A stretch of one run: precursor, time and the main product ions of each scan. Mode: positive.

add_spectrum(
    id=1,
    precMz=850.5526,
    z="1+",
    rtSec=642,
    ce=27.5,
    ms2=[(86.097,304),(91.948,48),(91.955,53),(146.982,1000),(184.074,75),(188.008,35),(467.253,53),(577.522,305),(599.503,825),(723.496,368),(782.569,297)]
)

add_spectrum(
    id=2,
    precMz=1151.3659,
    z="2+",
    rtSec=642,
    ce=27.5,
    ms2=[(184.074,1000),(284.535,85),(347.142,81),(417.882,80),(504.351,90),(506.184,85),(507.479,164),(514.095,82),(537.077,79),(599.504,240),(674.511,101),(710.858,99),(723.498,213),(760.591,131),(782.570,250),(783.576,158),(1147.900,110),(1468.355,116)]
)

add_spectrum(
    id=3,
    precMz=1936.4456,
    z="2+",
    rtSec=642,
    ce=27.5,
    ms2=[(467.255,39),(577.520,133),(578.523,52),(599.502,531),(600.506,217),(625.517,154),(626.521,61),(723.496,535),(724.499,195),(725.503,42),(749.508,100),(782.569,1000),(783.573,435),(784.575,79),(808.586,201),(809.583,114),(1542.145,38),(1543.140,51)]
)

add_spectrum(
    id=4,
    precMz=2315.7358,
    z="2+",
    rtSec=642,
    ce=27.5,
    ms2=[(496.569,41),(505.417,38),(577.521,73),(599.502,467),(599.579,39),(600.509,107),(625.524,57),(723.496,499),(724.504,155),(749.510,84),(782.570,1000),(783.572,311),(784.579,93),(808.592,141),(865.661,51),(1030.512,44),(1542.142,93),(1569.162,46)]
)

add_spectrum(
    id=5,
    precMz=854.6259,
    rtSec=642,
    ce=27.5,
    ms2=[(86.097,31),(91.952,86),(184.074,1000)]
)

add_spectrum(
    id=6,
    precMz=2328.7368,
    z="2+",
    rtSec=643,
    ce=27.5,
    ms2=[(577.525,122),(599.502,452),(600.507,140),(625.522,105),(649.523,76),(723.496,486),(724.503,164),(749.511,119),(773.514,41),(782.569,1000),(783.573,313),(784.578,49),(808.585,221),(832.588,58),(1542.146,56),(1543.166,61),(1568.135,46),(4164.992,41)]
)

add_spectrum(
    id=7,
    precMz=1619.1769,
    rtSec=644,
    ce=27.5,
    ms2=[(146.982,810),(184.074,907),(198.089,130),(599.510,198),(603.538,159),(625.520,361),(626.524,204),(649.519,1000),(650.521,687),(749.512,230),(750.518,131),(773.512,353),(774.513,243),(782.572,114),(808.586,187),(809.592,114),(832.581,277),(833.591,233)]
)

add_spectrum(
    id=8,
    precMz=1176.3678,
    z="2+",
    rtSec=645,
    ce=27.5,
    ms2=[(184.074,807),(296.807,200),(349.975,203),(577.519,469),(599.502,1000),(600.508,513),(625.523,374),(626.522,367),(723.498,753),(724.501,421),(749.518,538),(782.569,601),(783.573,379),(808.580,446),(809.588,366),(858.539,239),(905.916,229),(994.688,228)]
)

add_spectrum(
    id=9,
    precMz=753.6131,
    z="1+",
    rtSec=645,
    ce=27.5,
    ms2=[(86.097,48),(184.074,1000)]
)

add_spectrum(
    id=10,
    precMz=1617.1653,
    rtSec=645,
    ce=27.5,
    ms2=[(126.289,41),(146.982,414),(170.711,42),(184.074,335),(198.089,121),(237.528,57),(276.154,58),(385.943,53),(442.573,71),(445.346,67),(577.522,103),(599.507,234),(649.517,1000),(723.505,140),(773.509,411),(782.570,146),(832.591,292)]
)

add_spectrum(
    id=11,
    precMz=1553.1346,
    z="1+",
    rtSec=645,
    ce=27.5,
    ms2=[(184.074,1000),(185.077,33)]
)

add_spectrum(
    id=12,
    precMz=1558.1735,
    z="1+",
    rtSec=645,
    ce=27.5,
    ms2=[(108.525,36),(145.440,43),(146.982,53),(184.074,1000),(204.313,61),(229.446,65),(238.340,72),(597.929,81),(649.525,111),(760.566,78),(847.874,83)]
)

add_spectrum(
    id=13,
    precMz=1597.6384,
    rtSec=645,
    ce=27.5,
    ms2=[(125.000,31),(184.074,1000),(185.077,59)]
)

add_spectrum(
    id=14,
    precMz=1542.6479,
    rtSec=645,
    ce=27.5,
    ms2=[(133.304,82),(146.982,1000),(184.074,827),(198.090,146),(328.354,82),(337.374,86),(346.029,73),(577.520,364),(599.503,963),(600.502,117),(716.427,78),(723.496,683),(724.498,93),(782.569,612),(837.065,74),(871.346,73),(944.894,87),(1190.123,79)]
)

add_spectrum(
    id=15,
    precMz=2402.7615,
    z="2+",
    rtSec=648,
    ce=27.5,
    ms2=[(447.763,61),(483.199,54),(599.504,269),(600.498,77),(649.517,863),(650.524,198),(723.493,292),(724.504,104),(748.327,62),(773.511,662),(774.520,157),(782.571,477),(783.573,144),(810.607,76),(832.587,1000),(833.590,325),(1530.330,69),(1902.333,73)]
)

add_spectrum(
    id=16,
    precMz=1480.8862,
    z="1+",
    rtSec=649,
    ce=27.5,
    ms2=[(126.055,375),(138.056,298),(144.066,327),(168.067,180),(186.077,616),(204.088,1000),(262.254,319),(264.270,625),(286.215,88),(290.088,132),(365.081,89),(444.316,84),(507.709,99),(563.748,105),(628.600,173),(632.190,106)]
)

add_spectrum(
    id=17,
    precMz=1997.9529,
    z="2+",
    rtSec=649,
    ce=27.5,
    ms2=[(275.820,98),(278.764,105),(599.506,372),(649.520,962),(650.526,353),(723.497,286),(724.495,187),(773.515,670),(774.520,207),(782.574,465),(783.569,173),(832.583,1000),(833.588,305),(1206.554,139),(1304.715,142),(2183.583,153)]
)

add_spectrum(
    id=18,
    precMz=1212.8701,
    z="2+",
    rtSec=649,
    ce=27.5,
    ms2=[(489.238,64),(599.503,242),(600.506,76),(649.518,1000),(649.623,66),(650.524,205),(723.496,145),(724.502,83),(773.513,443),(774.516,82),(782.573,187),(783.555,75),(832.588,379),(833.591,134),(1270.381,85),(1408.562,74),(1422.898,63),(2255.412,70)]
)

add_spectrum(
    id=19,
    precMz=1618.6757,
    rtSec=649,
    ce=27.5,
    ms2=[(146.982,553),(184.074,365),(198.090,115),(341.308,72),(599.508,90),(603.544,97),(625.521,332),(627.540,67),(649.519,1000),(650.522,359),(651.528,85),(749.515,113),(773.512,399),(774.521,149),(782.573,75),(808.590,120),(832.584,288),(833.591,111)]
)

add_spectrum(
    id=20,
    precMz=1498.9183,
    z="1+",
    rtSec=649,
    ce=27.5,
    ms2=[(126.055,194),(126.947,169),(144.066,255),(186.077,585),(204.087,1000),(229.100,166),(264.270,570),(290.088,252),(446.422,185),(628.620,185),(891.931,185),(1201.618,193)]
)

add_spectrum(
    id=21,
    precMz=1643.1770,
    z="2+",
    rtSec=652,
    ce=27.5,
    ms2=[(341.306,39),(627.537,90),(628.541,39),(649.519,1000),(650.522,488),(773.512,556),(774.515,327),(832.585,615),(833.589,387)]
)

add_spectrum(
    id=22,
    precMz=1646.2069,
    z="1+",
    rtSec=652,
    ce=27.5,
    ms2=[(184.074,1000)]
)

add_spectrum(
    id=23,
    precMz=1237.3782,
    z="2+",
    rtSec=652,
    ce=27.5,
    ms2=[(341.305,41),(627.537,69),(649.519,1000),(650.522,244),(773.512,457),(774.517,102),(832.586,391),(833.586,114)]
)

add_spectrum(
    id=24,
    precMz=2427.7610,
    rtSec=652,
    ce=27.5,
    ms2=[(184.074,349),(198.090,97),(489.237,39),(599.505,102),(627.542,79),(649.519,1000),(650.522,233),(723.500,86),(773.513,489),(774.510,134),(782.578,74),(810.609,38),(832.584,504),(833.588,119),(1007.799,38),(1033.154,32),(1234.062,31),(1240.757,32)]
)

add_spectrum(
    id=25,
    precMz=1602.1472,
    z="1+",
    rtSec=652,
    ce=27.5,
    ms2=[(125.000,42),(184.074,1000),(810.603,50)]
)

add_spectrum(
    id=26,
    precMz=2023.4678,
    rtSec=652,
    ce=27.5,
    ms2=[(146.982,260),(184.074,154),(198.090,86),(341.307,53),(577.524,66),(599.504,121),(600.508,45),(627.541,65),(649.519,1000),(650.522,388),(651.528,49),(723.495,75),(724.500,44),(773.511,342),(774.515,149),(782.576,83),(832.586,312),(833.591,151)]
)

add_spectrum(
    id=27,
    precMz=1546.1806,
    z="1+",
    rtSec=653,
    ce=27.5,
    ms2=[(184.074,1000),(185.078,55),(761.612,32)]
)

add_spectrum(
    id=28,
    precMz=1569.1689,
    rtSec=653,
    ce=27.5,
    ms2=[(184.074,1000),(185.078,33)]
)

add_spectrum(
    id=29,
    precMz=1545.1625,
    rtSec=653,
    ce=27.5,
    ms2=[(125.000,34),(184.074,1000),(185.077,70),(237.959,31),(434.796,34),(832.459,47),(914.443,45)]
)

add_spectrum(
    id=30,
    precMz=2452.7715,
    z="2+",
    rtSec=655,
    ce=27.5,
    ms2=[(627.537,66),(649.519,942),(650.522,218),(773.511,669),(774.516,164),(824.623,48),(832.586,1000),(833.589,282),(1642.180,83),(1643.174,61)]
)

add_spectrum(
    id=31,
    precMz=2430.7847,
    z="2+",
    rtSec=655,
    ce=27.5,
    ms2=[(627.533,50),(649.518,521),(650.523,371),(651.528,109),(773.514,371),(774.515,198),(775.517,92),(782.572,59),(808.591,89),(809.595,54),(810.604,1000),(811.607,277),(832.584,644),(833.589,424),(834.589,141),(1620.195,203),(1621.189,118),(1643.193,66)]
)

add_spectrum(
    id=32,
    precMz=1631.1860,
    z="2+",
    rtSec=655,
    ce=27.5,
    ms2=[(341.306,55),(506.361,82),(526.332,133),(627.537,98),(649.520,1000),(650.523,431),(651.526,65),(773.512,542),(774.514,228),(775.516,54),(810.604,270),(811.605,156),(832.585,690),(833.590,331),(834.594,55),(1226.899,45),(1621.188,34),(1643.168,32)]
)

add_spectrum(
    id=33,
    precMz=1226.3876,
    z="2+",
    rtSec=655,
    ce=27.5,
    ms2=[(184.074,1000),(526.332,44),(527.331,30),(625.517,57),(627.536,76),(649.519,563),(650.520,227),(773.511,287),(774.508,115),(809.595,49),(810.595,119),(811.599,40),(832.586,250),(833.585,125),(1291.897,33),(1621.255,33)]
)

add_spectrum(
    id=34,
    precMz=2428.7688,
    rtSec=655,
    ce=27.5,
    ms2=[(184.074,162),(198.090,89),(341.308,45),(599.505,108),(625.516,38),(627.539,65),(649.518,1000),(650.521,327),(651.528,49),(723.494,77),(724.501,40),(773.511,452),(774.510,159),(782.568,83),(783.575,45),(832.585,491),(833.589,217),(834.595,39)]
)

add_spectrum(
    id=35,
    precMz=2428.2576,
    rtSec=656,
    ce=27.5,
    ms2=[(184.074,139),(198.089,106),(341.308,37),(577.522,36),(599.506,80),(600.508,44),(625.520,40),(627.540,77),(649.519,1000),(650.524,307),(651.528,38),(723.498,79),(773.512,425),(774.516,107),(782.569,82),(808.586,30),(832.586,456),(833.591,141)]
)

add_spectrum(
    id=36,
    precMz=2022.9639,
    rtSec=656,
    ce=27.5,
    ms2=[(146.982,257),(184.074,91),(198.089,72),(341.305,49),(577.519,36),(599.501,144),(627.534,100),(649.519,1000),(650.522,293),(723.497,92),(773.513,390),(774.510,130),(782.569,75),(783.576,37),(832.583,412),(833.588,149)]
)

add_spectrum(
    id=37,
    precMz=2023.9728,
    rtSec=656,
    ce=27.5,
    ms2=[(146.982,311),(184.074,297),(198.090,103),(599.504,162),(600.507,52),(627.541,61),(649.518,1000),(650.521,520),(651.522,86),(723.496,63),(773.512,351),(774.511,207),(775.521,51),(782.562,107),(783.574,56),(832.586,364),(833.589,224),(834.593,69)]
)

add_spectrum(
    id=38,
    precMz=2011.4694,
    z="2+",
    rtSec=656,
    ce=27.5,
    ms2=[(599.511,191),(625.522,118),(627.545,91),(649.519,946),(650.525,322),(723.498,179),(773.516,531),(774.509,328),(775.520,89),(782.577,192),(808.589,137),(810.607,223),(824.632,103),(832.586,1000),(833.590,486),(834.597,107),(2232.046,91),(2767.612,87)]
)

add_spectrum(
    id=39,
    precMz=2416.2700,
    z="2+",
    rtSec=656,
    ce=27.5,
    ms2=[(364.485,74),(487.762,80),(562.634,97),(649.518,863),(650.529,301),(723.509,123),(749.521,141),(773.511,589),(774.520,228),(780.932,86),(782.565,146),(810.605,131),(832.587,1000),(833.592,483),(834.607,105),(2180.101,113),(2298.485,95)]
)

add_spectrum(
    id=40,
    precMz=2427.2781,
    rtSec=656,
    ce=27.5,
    ms2=[(184.074,342),(198.089,85),(599.507,86),(610.163,56),(649.518,1000),(649.622,63),(650.520,229),(723.495,60),(773.515,473),(774.510,146),(782.566,56),(832.588,472),(833.589,100),(880.739,48),(931.719,51),(1700.172,53),(2203.880,60),(2272.911,59)]
)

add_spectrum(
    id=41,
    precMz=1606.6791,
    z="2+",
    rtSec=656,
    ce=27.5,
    ms2=[(527.842,130),(577.529,141),(599.505,271),(649.521,875),(650.525,277),(696.071,162),(723.503,259),(760.589,186),(773.509,777),(774.520,290),(782.572,394),(796.618,149),(810.605,513),(832.586,1000),(833.597,376),(861.883,153),(1151.580,169),(2859.091,218)]
)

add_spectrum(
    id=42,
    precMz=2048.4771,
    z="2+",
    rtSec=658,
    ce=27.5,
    ms2=[(341.308,31),(627.535,71),(649.519,1000),(650.522,381),(651.526,53),(773.511,611),(774.515,241),(775.519,47),(824.618,30),(832.585,841),(833.588,371),(834.591,64),(1642.180,41),(1643.184,37)]
)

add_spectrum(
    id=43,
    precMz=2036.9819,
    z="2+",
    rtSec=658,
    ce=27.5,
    ms2=[(625.515,78),(627.533,89),(649.518,1000),(650.521,437),(651.526,70),(749.514,64),(750.516,50),(773.511,650),(774.516,276),(808.587,92),(809.587,45),(810.607,197),(811.606,64),(832.585,994),(833.589,454),(834.596,93),(1642.170,46),(1643.193,44)]
)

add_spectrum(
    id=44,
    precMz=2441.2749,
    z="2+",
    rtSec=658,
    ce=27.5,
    ms2=[(627.535,65),(649.519,913),(650.523,310),(651.523,48),(749.514,70),(773.511,637),(774.513,190),(782.570,48),(808.587,119),(810.605,63),(832.586,1000),(833.584,304),(1643.208,47),(1674.674,46),(1755.641,45),(1776.170,48),(3980.360,52),(4457.473,56)]
)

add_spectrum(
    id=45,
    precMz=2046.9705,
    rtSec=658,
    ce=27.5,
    ms2=[(146.982,143),(184.074,67),(198.089,87),(341.304,31),(489.238,33),(627.541,92),(649.518,1000),(650.524,134),(773.511,384),(774.511,55),(832.587,445),(833.589,63)]
)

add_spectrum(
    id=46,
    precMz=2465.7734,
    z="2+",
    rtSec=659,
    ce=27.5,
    ms2=[(489.237,51),(627.546,59),(649.519,988),(650.524,254),(651.531,56),(675.532,128),(773.510,657),(774.520,194),(824.622,61),(832.585,1000),(833.590,352),(834.597,81),(858.606,132),(1280.970,57),(1303.958,64),(1601.853,55)]
)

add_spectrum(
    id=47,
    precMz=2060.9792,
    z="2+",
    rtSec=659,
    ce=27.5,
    ms2=[(341.308,42),(627.538,61),(649.519,1000),(650.521,337),(651.524,37),(675.534,186),(676.543,62),(773.512,662),(774.513,219),(775.517,43),(799.522,154),(800.525,36),(832.584,844),(833.588,377),(834.595,52),(858.597,214),(1127.987,32),(1921.007,33)]
)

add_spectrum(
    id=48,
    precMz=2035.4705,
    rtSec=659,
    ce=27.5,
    ms2=[(146.982,219),(184.074,300),(198.089,98),(625.516,74),(627.535,44),(628.531,42),(638.252,39),(649.518,1000),(650.525,231),(675.532,46),(773.510,451),(774.517,84),(808.592,57),(832.585,364),(833.597,93),(1236.742,40),(1311.454,42),(1823.231,46)]
)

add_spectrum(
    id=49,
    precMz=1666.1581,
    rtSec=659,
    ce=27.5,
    ms2=[(146.982,255),(147.012,35),(184.074,62),(198.089,54),(277.504,42),(324.609,50),(341.306,65),(407.552,43),(649.519,1000),(650.523,365),(673.515,58),(773.513,310),(774.514,106),(832.586,264),(833.584,113)]
)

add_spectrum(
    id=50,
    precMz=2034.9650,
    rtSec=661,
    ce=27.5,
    ms2=[(146.982,401),(184.074,159),(198.089,214),(625.520,399),(626.518,151),(627.531,82),(649.517,1000),(650.520,190),(705.353,81),(726.034,88),(749.515,140),(750.513,133),(773.512,525),(808.583,260),(809.570,95),(832.584,351),(931.716,86),(1862.798,97)]
)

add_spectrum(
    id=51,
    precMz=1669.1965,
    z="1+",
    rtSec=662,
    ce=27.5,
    ms2=[(132.652,125),(135.569,102),(146.982,993),(170.160,133),(184.074,186),(435.156,182),(649.516,891),(650.520,809),(675.537,1000),(676.539,636),(773.512,344),(774.513,269),(812.846,222),(832.586,234),(892.940,213),(1343.767,235)]
)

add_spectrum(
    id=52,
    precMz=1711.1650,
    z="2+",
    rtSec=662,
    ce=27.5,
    ms2=[(296.319,136),(625.519,383),(649.520,1000),(650.526,305),(681.203,199),(773.518,676),(832.585,634),(833.588,470),(1021.894,205),(1219.396,221)]
)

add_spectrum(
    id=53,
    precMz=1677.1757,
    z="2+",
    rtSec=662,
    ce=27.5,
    ms2=[(649.518,877),(650.873,336),(749.511,528),(773.515,758),(787.601,504),(808.583,479),(832.589,1000),(1455.765,330),(1484.712,346)]
)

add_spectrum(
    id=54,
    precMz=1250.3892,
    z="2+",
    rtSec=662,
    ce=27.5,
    ms2=[(172.009,299),(176.562,320),(190.197,335),(207.256,367),(383.321,531),(474.104,473),(507.443,483),(507.519,562),(531.367,531),(547.268,529),(649.513,1000),(773.509,608),(1077.994,531),(2024.781,612)]
)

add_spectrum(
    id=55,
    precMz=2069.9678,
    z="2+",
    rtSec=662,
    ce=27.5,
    ms2=[(625.519,452),(626.524,337),(649.522,1000),(650.526,318),(749.512,506),(773.514,596),(785.615,225),(808.594,795),(809.599,220),(832.584,979),(833.586,333),(834.593,223),(1056.895,239),(1506.576,236),(1606.239,256),(1814.327,262),(2874.638,290),(3282.061,282)]
)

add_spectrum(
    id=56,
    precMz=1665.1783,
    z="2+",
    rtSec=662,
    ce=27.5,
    ms2=[(227.939,248),(494.228,313),(625.516,646),(626.518,448),(649.525,1000),(689.195,349),(773.517,876),(808.588,955),(832.588,870),(833.589,437),(861.405,343),(1018.211,370),(1326.460,421),(1416.631,387)]
)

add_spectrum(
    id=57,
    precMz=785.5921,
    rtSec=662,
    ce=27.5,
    ms2=[(86.097,48),(184.074,1000)]
)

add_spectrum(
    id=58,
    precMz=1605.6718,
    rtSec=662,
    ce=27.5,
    ms2=[(129.430,76),(146.982,343),(160.558,88),(184.074,1000),(215.868,121),(294.757,108),(338.960,128),(346.170,114),(566.368,134),(625.523,407),(649.520,326),(749.517,345),(808.591,359),(977.216,148)]
)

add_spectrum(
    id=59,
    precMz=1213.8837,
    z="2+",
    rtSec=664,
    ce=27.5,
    ms2=[(198.090,64),(585.155,67),(603.538,233),(604.547,87),(625.520,1000),(626.527,176),(649.519,650),(650.526,219),(749.510,703),(750.512,109),(773.513,347),(774.521,95),(808.583,830),(809.587,249),(832.585,303),(833.592,187),(1032.638,64),(1523.759,67)]
)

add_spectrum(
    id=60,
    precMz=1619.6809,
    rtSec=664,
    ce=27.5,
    ms2=[(146.982,843),(184.074,1000),(603.541,180),(604.540,108),(625.518,703),(626.524,483),(649.519,901),(650.521,680),(651.538,86),(749.512,332),(750.516,256),(773.517,198),(774.511,297),(808.587,282),(809.592,194),(832.591,234),(833.596,186),(1241.357,93)]
)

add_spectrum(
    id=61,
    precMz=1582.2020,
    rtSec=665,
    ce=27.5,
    ms2=[(146.982,58),(184.074,1000),(185.077,48),(259.203,30),(308.545,38),(338.829,32),(476.175,41),(625.521,95),(715.805,40),(715.939,40),(808.585,54),(909.076,44),(928.413,46),(1338.369,50),(1517.521,49)]
)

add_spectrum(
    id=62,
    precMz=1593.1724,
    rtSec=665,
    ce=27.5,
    ms2=[(128.762,110),(134.944,98),(146.982,440),(152.854,109),(184.074,915),(198.088,119),(200.989,110),(201.700,112),(502.330,188),(503.331,173),(603.535,306),(625.520,1000),(749.512,613),(808.582,415)]
)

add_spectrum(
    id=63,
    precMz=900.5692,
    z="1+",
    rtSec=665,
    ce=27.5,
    ms2=[(91.947,640),(91.954,1000),(142.957,267),(261.878,352),(385.106,350),(413.383,341),(439.738,336),(499.211,383),(508.844,347),(623.992,328),(705.267,353)]
)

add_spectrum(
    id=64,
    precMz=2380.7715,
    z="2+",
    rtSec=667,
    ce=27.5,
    ms2=[(603.537,120),(625.519,590),(626.521,113),(749.512,520),(750.514,115),(800.616,35),(808.585,1000),(809.588,243),(1594.182,110),(1595.185,52)]
)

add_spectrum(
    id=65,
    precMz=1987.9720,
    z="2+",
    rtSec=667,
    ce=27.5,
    ms2=[(603.536,156),(604.542,45),(625.518,739),(626.522,171),(749.512,598),(750.515,166),(808.585,1000),(809.588,318),(810.591,38),(1594.187,60),(1595.188,41)]
)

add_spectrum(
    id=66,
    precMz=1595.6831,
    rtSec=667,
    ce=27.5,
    ms2=[(146.982,471),(184.074,1000),(198.089,70),(465.238,34),(603.537,157),(604.540,112),(625.518,597),(626.522,427),(627.526,37),(749.511,279),(750.515,240),(786.605,32),(808.584,257),(809.587,232),(810.601,46)]
)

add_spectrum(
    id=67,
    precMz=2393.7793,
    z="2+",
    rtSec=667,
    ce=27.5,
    ms2=[(603.536,109),(625.519,541),(626.523,224),(627.529,45),(649.520,148),(650.521,89),(749.511,572),(750.515,214),(773.507,100),(774.519,59),(808.585,1000),(809.588,439),(810.588,82),(832.587,145),(833.592,75),(834.600,49),(1594.183,79),(1595.178,68)]
)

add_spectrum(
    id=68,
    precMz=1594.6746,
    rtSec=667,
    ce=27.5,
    ms2=[(146.982,517),(184.074,65),(198.090,60),(465.239,43),(603.536,290),(604.537,31),(625.518,1000),(626.522,127),(749.512,500),(750.516,78),(808.585,453),(809.590,77)]
)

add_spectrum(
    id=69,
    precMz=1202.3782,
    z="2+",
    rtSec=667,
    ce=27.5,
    ms2=[(184.074,65),(465.241,45),(603.535,240),(604.539,116),(625.519,1000),(626.064,31),(626.522,583),(627.528,75),(749.511,595),(750.514,395),(751.514,67),(808.584,650),(809.590,510),(810.596,93),(1058.780,30)]
)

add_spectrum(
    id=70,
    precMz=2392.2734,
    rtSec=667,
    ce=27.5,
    ms2=[(184.074,661),(198.090,344),(468.293,96),(502.331,94),(603.536,345),(625.520,1000),(626.514,174),(649.519,336),(717.588,89),(749.511,774),(750.513,173),(773.515,144),(808.584,962),(809.590,180),(832.586,133),(933.746,89),(1049.355,97),(1663.097,111)]
)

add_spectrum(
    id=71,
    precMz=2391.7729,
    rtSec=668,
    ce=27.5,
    ms2=[(164.370,67),(184.074,978),(198.089,274),(303.390,83),(500.510,125),(502.330,186),(603.538,201),(625.517,1000),(626.521,205),(749.512,533),(750.520,142),(779.385,144),(806.086,138),(808.581,898),(809.588,205),(824.562,152),(1275.762,126)]
)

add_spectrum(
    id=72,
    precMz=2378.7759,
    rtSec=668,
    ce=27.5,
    ms2=[(184.074,1000),(198.090,282),(502.332,360),(506.365,306),(603.538,246),(604.543,89),(625.518,148),(626.517,98),(749.513,151),(786.607,90),(805.580,121),(806.083,179),(808.587,201),(824.550,128),(1108.827,99),(1198.877,300),(1199.377,216),(1592.687,101)]
)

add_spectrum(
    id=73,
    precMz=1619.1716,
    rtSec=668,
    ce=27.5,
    ms2=[(146.982,906),(157.428,207),(184.074,667),(295.605,271),(518.984,293),(625.525,980),(626.525,629),(649.522,1000),(650.526,865),(695.867,367),(749.511,562),(773.521,369),(774.521,432),(832.599,331),(1118.909,356),(1194.769,363),(1380.232,366),(1617.095,443)]
)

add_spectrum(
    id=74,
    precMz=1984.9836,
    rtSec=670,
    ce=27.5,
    ms2=[(184.074,554),(198.089,345),(502.330,1000),(503.337,112),(506.365,542),(507.367,107),(603.541,245),(663.441,178),(663.945,107),(664.274,127),(805.579,216),(806.078,232),(824.552,239),(825.563,141),(948.547,156),(949.245,118),(1198.382,262),(1198.883,154)]
)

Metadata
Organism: Mus musculus
MS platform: Thermo Q Exactive Orbitrap
Study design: Mice on different diets (control, high-fat diet, linoleic acid-enriched diet) were treated with dimethyl fumarate or vehicle in an EAE model of multiple sclerosis. Plasma lipidomics tests how diet changes the response to dimethyl fumarate.
Run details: medium: control diet; material: blood plasma; treatment: vehicle; diet: ctrl; chromatography: Reversed phase; Thermo Acclaim C30 (150 x 2.1mm,3um)
Title: Diet modulates the protective effects of dimethyl fumarate mediated by the immunometabolic neutrophil receptor HCA2 - Lipidomics
Repository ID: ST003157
